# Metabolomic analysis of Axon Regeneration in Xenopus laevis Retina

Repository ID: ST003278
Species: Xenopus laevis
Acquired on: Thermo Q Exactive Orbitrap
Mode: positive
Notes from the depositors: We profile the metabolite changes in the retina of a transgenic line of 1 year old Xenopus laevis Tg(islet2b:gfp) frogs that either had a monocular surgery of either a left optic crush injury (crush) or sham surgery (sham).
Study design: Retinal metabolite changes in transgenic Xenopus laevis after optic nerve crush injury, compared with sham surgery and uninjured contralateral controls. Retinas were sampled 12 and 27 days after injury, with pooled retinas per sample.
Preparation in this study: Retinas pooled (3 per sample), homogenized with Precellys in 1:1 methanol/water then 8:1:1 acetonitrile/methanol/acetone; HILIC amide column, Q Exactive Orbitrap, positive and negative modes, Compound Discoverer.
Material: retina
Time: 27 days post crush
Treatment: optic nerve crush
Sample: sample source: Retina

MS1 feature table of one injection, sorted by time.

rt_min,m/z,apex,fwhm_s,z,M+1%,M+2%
1.29,388.393,3.3e5,4,1,28,-
1.29,597.339,3.3e5,4,1,31,-
1.29,193.133,3.2e5,4,-,-,-
1.29,411.161,3.2e5,4,1,26,-
1.29,641.365,3.2e5,4,1,27,22
1.29,438.378,3.2e5,5,1,24,-
1.29,526.430,3.1e5,5,1,24,-
1.29,473.344,3.1e5,5,1,20,-
1.29,268.212,3.1e5,4,-,-,-
1.29,147.121,3.0e5,3,-,-,-
1.29,219.095,3.0e5,3,-,-,-
1.29,399.308,2.9e5,3,-,-,-
1.29,576.409,2.9e5,5,1,35,-
1.29,312.289,2.9e5,4,-,-,-
1.29,410.347,2.8e5,4,1,19,-
1.29,498.399,2.8e5,5,1,31,-
1.29,389.177,2.8e5,5,1,29,-
1.29,394.352,2.8e5,5,-,-,-
1.29,414.215,2.8e5,4,-,-,-
1.29,90.977,2.8e5,4,-,-,-
1.29,387.087,2.7e5,4,1,36,-
1.29,342.101,2.7e5,5,-,-,-
1.29,454.373,2.7e5,5,1,22,-
1.29,553.313,2.7e5,4,1,27,-
1.29,620.435,2.7e5,5,1,44,-
1.29,239.149,2.6e5,4,-,-,-
1.29,365.157,2.6e5,4,-,-,-
1.29,401.287,2.5e5,5,-,-,-
1.29,251.185,2.5e5,3,-,-,-
1.29,231.127,2.5e5,4,-,-,-
1.29,570.456,2.5e5,5,-,-,-
1.29,327.073,2.5e5,5,-,-,-
1.29,226.951,2.4e5,3,-,-,-
1.29,512.415,2.4e5,5,1,24,-
1.29,685.392,2.4e5,4,1,36,-
1.29,371.276,2.3e5,3,-,-,-
1.29,270.279,2.3e5,3,-,-,-
1.29,468.389,2.3e5,5,1,25,-
1.29,537.339,2.3e5,4,-,-,-
1.29,180.059,2.3e5,3,-,-,-
1.29,100.112,2.3e5,4,-,-,-
1.29,493.313,2.3e5,5,1,23,-
1.29,314.305,2.2e5,4,-,-,-
1.29,664.462,2.2e5,4,1,40,-
1.29,547.360,2.2e5,4,1,27,-
1.29,445.313,2.2e5,5,-,-,-
1.29,531.386,2.1e5,5,-,-,-
1.29,385.292,2.1e5,4,-,-,-
1.29,532.383,2.1e5,5,1,38,-
1.29,240.180,2.1e5,4,-,-,-
1.29,140.068,2.1e5,4,-,-,-
1.29,424.363,2.1e5,5,-,-,-
1.29,405.053,2.1e5,4,-,-,-
1.29,547.279,2.0e5,5,1,29,-
1.29,396.332,2.0e5,4,-,-,-
1.29,409.183,2.0e5,4,-,-,-
1.29,518.310,2.0e5,5,-,-,-
1.29,484.383,2.0e5,5,1,15,-
1.29,516.295,2.0e5,5,-,-,-
1.29,461.348,1.9e5,5,1,36,-
1.29,318.279,1.9e5,4,-,-,-
1.29,158.154,1.9e5,3,-,-,-
1.29,342.336,1.9e5,4,-,-,-
1.29,440.357,1.9e5,5,-,-,-
1.29,172.169,1.8e5,4,-,-,-
1.29,495.090,1.8e5,4,-,-,-
1.29,174.149,1.8e5,5,-,-,-
1.29,380.336,1.8e5,5,-,-,-
1.29,393.209,1.8e5,5,-,-,-
1.29,591.386,1.8e5,4,-,-,-
1.29,503.334,1.8e5,4,1,41,-
1.29,352.182,1.8e5,4,-,-,-
1.29,375.162,1.7e5,5,-,-,-
1.29,374.341,1.7e5,4,-,-,-
1.29,708.488,1.7e5,5,1,48,-
1.29,477.343,1.7e5,4,-,-,-
1.29,330.315,1.7e5,4,-,-,-
1.29,625.391,1.7e5,5,1,38,-
1.29,164.040,1.7e5,5,-,-,-
1.29,122.097,1.7e5,3,-,-,-
1.29,614.483,1.7e5,5,1,32,-
1.29,319.172,1.7e5,4,-,-,-
1.29,366.321,1.7e5,5,-,-,-
1.29,224.176,1.7e5,4,-,-,-
1.29,457.277,1.6e5,6,-,-,-
1.29,459.308,1.6e5,6,-,-,-
1.29,215.125,1.6e5,5,-,-,-
1.29,158.964,1.6e5,4,-,-,-
1.29,95.061,1.6e5,5,-,-,-
1.29,81.045,1.6e5,5,-,-,-
1.29,517.370,1.6e5,5,1,39,-
1.29,278.067,1.5e5,5,-,-,-
1.29,85.077,1.5e5,5,-,-,-
1.29,333.188,1.5e5,4,-,-,-
1.29,563.355,1.5e5,4,1,47,-
1.29,729.418,1.5e5,4,-,-,-
1.29,432.280,1.5e5,5,-,-,-
1.29,357.261,1.5e5,4,-,-,-
1.29,680.479,1.5e5,5,-,-,-
1.29,533.344,1.5e5,4,-,-,-
1.29,421.232,1.5e5,6,-,-,-
1.29,519.329,1.5e5,4,-,-,-
1.29,130.159,1.5e5,4,-,-,-
1.29,302.284,1.5e5,5,-,-,-
1.29,186.185,1.5e5,5,-,-,-
1.29,348.326,1.5e5,4,-,-,-
1.29,312.362,1.4e5,4,-,-,-
1.29,449.348,1.4e5,5,-,-,-
1.29,540.425,1.4e5,4,1,20,-
1.29,114.105,1.4e5,4,-,-,-
1.29,196.206,1.4e5,4,-,-,-
1.29,577.371,1.4e5,3,-,-,-
1.29,188.164,1.4e5,3,-,-,-
1.29,254.284,1.4e5,4,-,-,-
1.29,581.365,1.4e5,5,1,55,-
1.29,449.287,1.4e5,4,-,-,-
1.29,586.451,1.4e5,5,1,22,-
1.29,228.268,1.4e5,4,-,-,-
1.29,318.292,1.4e5,4,-,-,-
1.29,150.128,1.4e5,4,-,-,-
1.29,721.506,1.4e5,5,1,73,17
1.29,453.209,1.4e5,3,-,-,-
1.29,452.321,1.4e5,4,-,-,-
1.29,475.303,1.3e5,5,-,-,-
1.29,193.181,1.3e5,5,-,-,-
1.29,505.313,1.3e5,5,-,-,-
1.29,165.139,1.3e5,4,-,-,-
1.29,489.318,1.3e5,5,1,18,-
1.29,280.300,1.3e5,5,-,-,-
1.29,509.287,1.3e5,3,-,-,-
1.29,221.074,1.3e5,5,-,-,-
1.41,144.982,1.1e6,4,-,-,-
1.41,282.315,9.7e5,3,1,18,7
1.41,430.243,9.4e5,4,1,23,37
1.41,256.299,9.3e5,3,1,17,-
1.41,277.113,8.1e5,4,1,19,-
1.41,326.377,7.9e5,3,1,24,-
1.41,346.310,7.8e5,3,1,18,-
1.41,212.149,7.8e5,3,-,-,-
1.41,125.107,7.8e5,3,1,8,-
1.41,168.113,7.5e5,3,1,7,-
1.41,83.061,7.1e5,4,-,-,-
1.41,300.325,7.0e5,3,1,19,-
1.41,277.104,6.8e5,3,-,-,-
1.41,483.164,6.7e5,3,1,31,-
1.41,195.122,6.7e5,3,-,-,-
1.41,321.130,6.0e5,3,1,13,-
1.41,393.285,6.0e5,3,1,26,-
1.41,298.346,5.9e5,3,1,19,-
1.41,167.154,5.7e5,3,-,-,-
1.41,340.393,5.6e5,3,1,22,-
1.41,440.409,5.6e5,4,1,31,-
1.41,460.268,5.4e5,3,1,24,-
1.41,273.167,5.3e5,4,1,14,-
1.41,118.123,5.2e5,3,-,-,-
1.41,527.310,5.1e5,4,1,31,-
1.41,312.362,5.1e5,4,1,22,-
1.41,146.980,5.1e5,4,-,-,-
1.41,349.182,4.9e5,5,1,11,-
1.41,301.075,4.9e5,3,-,-,-
1.41,141.138,4.8e5,3,-,-,-
1.41,141.102,4.7e5,3,-,-,-
1.41,488.357,4.6e5,4,1,25,-
1.41,239.148,4.5e5,3,-,-,-
1.41,388.393,4.5e5,3,1,27,-
1.41,391.192,4.4e5,4,1,19,-
1.41,421.316,4.4e5,3,1,27,-
1.41,429.372,4.2e5,3,1,33,-
1.41,473.264,4.1e5,3,1,35,-
1.41,100.112,4.0e5,4,-,-,-
1.41,182.129,4.0e5,3,-,-,-
1.41,173.107,3.9e5,3,-,-,-
1.41,95.061,3.8e5,4,-,-,-
1.41,371.091,3.8e5,4,1,20,-
1.41,102.128,3.8e5,4,-,-,-
1.41,85.077,3.8e5,3,-,-,-
1.41,324.150,3.5e5,4,1,28,-
1.41,398.240,3.4e5,3,-,-,-
1.41,233.078,3.4e5,3,-,-,-
1.41,296.294,3.4e5,3,1,22,-
1.41,139.123,3.4e5,3,-,-,-
1.41,179.063,3.3e5,3,-,-,-
1.41,118.086,3.2e5,4,-,-,-
1.41,81.045,3.2e5,5,-,-,-
1.41,240.180,3.1e5,4,-,-,-
1.41,89.116,3.1e5,7,-,-,-
1.41,365.156,3.0e5,4,-,-,-
1.41,103.095,3.0e5,4,-,-,-
1.41,173.078,3.0e5,4,-,-,-
1.41,526.430,3.0e5,5,1,31,-
1.41,79.990,2.9e5,4,-,-,-
1.41,90.977,2.9e5,3,-,-,-
1.41,331.208,2.9e5,3,-,-,-
1.41,482.404,2.9e5,4,1,30,-
1.41,123.055,2.8e5,3,-,-,-
1.41,348.325,2.8e5,3,1,26,-
1.41,664.461,2.8e5,5,1,40,-
1.41,160.133,2.8e5,3,-,-,-
1.41,116.107,2.7e5,4,-,-,-
1.41,597.338,2.7e5,4,1,32,-
1.41,468.440,2.6e5,4,1,31,-
1.41,354.408,2.6e5,3,1,10,-
1.41,153.138,2.6e5,3,-,-,-
1.41,389.177,2.6e5,3,1,26,-
1.41,75.100,2.6e5,4,-,-,-
1.41,119.118,2.6e5,3,-,-,-
1.41,270.315,2.5e5,3,-,-,-
1.41,443.333,2.5e5,3,-,-,-
1.41,123.079,2.5e5,4,-,-,-
1.41,352.182,2.5e5,4,1,22,-
1.41,299.121,2.5e5,3,-,-,-
1.41,155.144,2.5e5,3,-,-,-
1.41,685.391,2.5e5,4,1,30,-
1.41,453.166,2.4e5,3,1,24,-
1.41,553.312,2.4e5,4,-,-,-
1.41,641.364,2.4e5,4,1,39,25
1.41,312.289,2.4e5,3,-,-,-
1.41,487.359,2.3e5,4,-,-,-
1.41,127.123,2.3e5,3,-,-,-
1.41,438.378,2.3e5,3,1,24,-
1.41,251.185,2.3e5,3,-,-,-
1.41,286.310,2.3e5,4,1,12,-
1.41,193.133,2.3e5,3,-,-,-
1.41,374.341,2.3e5,3,1,22,-
1.41,479.358,2.3e5,4,1,26,-
1.41,203.175,2.2e5,4,-,-,-
1.41,318.278,2.2e5,3,-,-,-
1.41,570.456,2.2e5,5,1,25,-
1.41,169.133,2.2e5,3,-,-,-
1.41,493.312,2.1e5,4,1,21,-
1.41,459.328,2.0e5,4,1,23,-
1.41,537.338,2.0e5,4,1,24,-
1.41,434.312,1.9e5,4,-,-,-
1.41,387.086,1.9e5,5,1,33,-
1.41,468.388,1.9e5,5,-,-,-
1.41,129.102,1.9e5,3,-,-,-
1.41,180.059,1.9e5,5,-,-,-
1.41,473.344,1.9e5,4,-,-,-
1.41,581.364,1.9e5,4,1,27,-
1.41,270.279,1.9e5,3,-,-,-
1.41,415.302,1.9e5,4,-,-,-
1.41,454.373,1.9e5,4,1,31,-
1.41,429.318,1.8e5,3,-,-,-
1.41,399.250,1.8e5,3,-,-,-
1.41,94.066,1.8e5,7,-,-,-
1.41,542.425,1.7e5,5,1,33,-
1.41,219.095,1.7e5,3,-,-,-
1.41,393.208,1.7e5,5,-,-,-
1.41,405.052,1.7e5,3,-,-,-
1.41,410.346,1.7e5,3,-,-,-
1.41,268.211,1.7e5,4,-,-,-
1.41,411.161,1.7e5,4,1,36,-
1.41,399.307,1.7e5,3,-,-,-
1.41,342.336,1.6e5,3,-,-,-
1.41,484.383,1.6e5,5,-,-,-
1.41,556.441,1.6e5,5,1,37,-
1.41,495.089,1.6e5,3,-,-,-
1.41,424.362,1.6e5,4,1,14,-
1.41,105.104,1.6e5,7,-,-,-
1.41,130.159,1.6e5,3,-,-,-
1.41,409.182,1.6e5,5,-,-,-
1.41,394.352,1.5e5,4,-,-,-
1.41,139.050,1.5e5,3,-,-,-
1.41,375.161,1.5e5,3,-,-,-
1.41,752.514,1.5e5,4,1,31,-
1.41,440.357,1.4e5,4,1,14,-
1.41,220.079,1.4e5,5,-,-,-
1.41,314.304,1.4e5,3,-,-,-
1.41,547.359,1.4e5,3,1,32,-
1.41,414.214,1.4e5,3,-,-,-
1.41,437.192,1.4e5,3,-,-,-
1.41,101.108,1.4e5,9,-,-,-
1.41,503.333,1.4e5,3,1,34,-
1.41,729.417,1.4e5,3,-,-,-
1.41,600.467,1.4e5,5,1,15,-
1.41,531.385,1.4e5,4,-,-,-
1.41,188.164,1.3e5,3,-,-,-
1.41,461.347,1.3e5,3,-,-,-
1.41,119.086,1.3e5,3,-,-,-
1.41,396.331,1.3e5,3,-,-,-
1.41,226.951,1.3e5,4,-,-,-
1.41,528.409,1.3e5,5,1,22,-
1.41,445.312,1.3e5,4,-,-,-
1.43,344.227,7.6e5,4,1,15,-
1.43,432.279,4.9e5,4,1,19,-
1.43,620.435,3.8e5,4,1,39,7
1.43,576.409,3.5e5,4,1,35,8
1.43,532.383,2.7e5,5,1,38,-
1.43,328.232,2.3e5,4,1,11,-
1.43,498.399,2.1e5,4,-,-,-
1.43,708.487,2.1e5,5,1,35,-
1.43,330.199,1.9e5,5,-,-,-
1.43,512.415,1.9e5,5,-,-,-
1.43,614.482,1.5e5,5,1,46,-
1.43,196.206,1.3e5,4,-,-,-
1.53,102.092,7.5e5,4,1,6,-
1.53,88.113,6.7e5,4,1,5,-
1.56,113.107,1.0e6,4,-,-,-
1.60,113.107,1.1e6,5,-,-,-
1.63,74.097,1.1e6,6,-,-,-
1.72,132.102,6.8e5,4,-,-,-
1.72,133.076,6.0e5,4,-,-,-
1.72,198.097,3.4e5,4,-,-,-
1.72,195.122,1.9e5,4,-,-,-
1.77,102.092,8.8e5,5,-,-,-
1.77,88.112,7.4e5,5,-,-,-
1.86,282.315,1.2e6,5,1,20,8
1.86,168.113,1.2e6,5,1,8,-
1.86,305.157,1.1e6,5,1,11,-
1.86,352.182,1.1e6,6,1,22,-
1.86,300.201,1.0e6,6,-,-,-
1.86,273.167,1.0e6,5,1,13,-
1.86,277.114,9.4e5,6,1,21,-
1.86,118.123,8.5e5,5,-,-,-
1.86,300.326,8.4e5,5,1,16,-
1.86,368.425,8.2e5,5,1,23,-
1.86,198.098,8.0e5,5,-,-,-
1.86,167.154,8.0e5,5,-,-,-
1.86,256.175,7.8e5,5,1,10,-
1.86,102.128,7.1e5,6,-,-,-
1.86,182.190,7.0e5,5,1,10,-
1.86,141.102,6.8e5,5,-,-,-
1.86,141.138,6.4e5,5,1,9,-
1.86,282.191,6.0e5,6,1,13,-
1.86,139.123,5.8e5,5,1,9,-
1.86,118.086,5.7e5,5,-,-,-
1.86,100.112,5.6e5,5,-,-,-
1.86,288.289,5.5e5,5,1,18,-
1.86,346.310,5.2e5,5,1,29,-
1.86,349.183,5.0e5,6,1,18,-
1.86,301.075,5.0e5,4,-,-,-
1.86,182.129,4.9e5,5,-,-,-
1.86,85.077,4.8e5,6,-,-,-
1.86,321.131,4.7e5,5,-,-,-
1.86,153.138,4.3e5,5,-,-,-
1.86,331.209,4.3e5,5,1,13,-
1.86,312.362,4.3e5,5,1,24,-
1.86,116.107,4.3e5,5,-,-,-
1.86,365.157,4.3e5,5,-,-,-
1.86,95.061,4.3e5,5,-,-,-
1.86,196.206,4.2e5,6,1,13,-
1.86,277.105,4.2e5,5,-,-,-
1.86,296.294,4.1e5,5,-,-,-
1.86,195.123,4.1e5,4,-,-,-
1.86,103.095,4.0e5,5,-,-,-
1.86,393.209,3.9e5,6,1,14,-
1.86,330.227,3.8e5,6,1,18,-
1.86,212.149,3.8e5,5,-,-,-
1.86,326.378,3.8e5,5,-,-,-
1.86,160.133,3.7e5,5,-,-,-
1.86,340.393,3.7e5,5,1,25,-
1.86,409.183,3.7e5,5,1,17,-
1.86,203.175,3.5e5,5,-,-,-
1.86,89.116,3.5e5,6,-,-,-
1.86,371.092,3.5e5,6,1,27,-
1.86,453.209,3.4e5,5,1,16,-
1.86,127.123,3.3e5,5,-,-,-
1.86,169.133,3.3e5,5,-,-,-
1.86,298.346,3.3e5,5,1,23,-
1.86,155.144,3.3e5,5,-,-,-
1.86,81.045,3.1e5,5,-,-,-
1.86,597.339,3.0e5,5,1,32,-
1.86,303.120,3.0e5,5,-,-,-
1.86,428.373,3.0e5,5,-,-,-
1.86,129.102,3.0e5,5,-,-,-
1.86,251.185,3.0e5,5,-,-,-
1.86,119.118,2.9e5,5,-,-,-
1.86,437.235,2.9e5,6,1,18,-
1.86,193.133,2.9e5,6,-,-,-
1.86,233.078,2.8e5,5,-,-,-
1.86,173.078,2.8e5,5,-,-,-
1.86,240.180,2.7e5,6,-,-,-
1.86,215.125,2.7e5,5,-,-,-
1.86,440.409,2.7e5,5,1,28,-
1.86,330.199,2.7e5,6,-,-,-
1.86,497.235,2.6e5,5,-,-,-
1.86,226.951,2.6e5,4,-,-,-
1.86,348.326,2.6e5,6,-,-,-
1.86,105.104,2.6e5,5,-,-,-
1.86,402.357,2.5e5,6,-,-,-
1.86,312.289,2.5e5,5,-,-,-
1.86,328.232,2.4e5,7,1,17,-
1.86,641.365,2.4e5,6,1,43,-
1.86,387.086,2.4e5,6,1,24,-
1.86,313.198,2.4e5,6,-,-,-
1.86,239.149,2.4e5,5,-,-,-
1.86,188.164,2.3e5,6,-,-,-
1.86,270.315,2.2e5,5,-,-,-
1.86,270.279,2.2e5,5,-,-,-
1.86,286.310,2.2e5,5,1,22,-
1.86,342.336,2.2e5,5,-,-,-
1.86,553.313,2.1e5,5,1,33,-
1.86,318.279,2.1e5,5,-,-,-
1.86,114.128,2.1e5,5,-,-,-
1.86,541.261,2.1e5,5,-,-,-
1.86,158.154,2.0e5,5,-,-,-
1.86,460.268,2.0e5,6,-,-,-
1.86,224.175,2.0e5,5,-,-,-
1.86,388.393,2.0e5,6,1,25,-
1.86,685.391,2.0e5,6,1,34,-
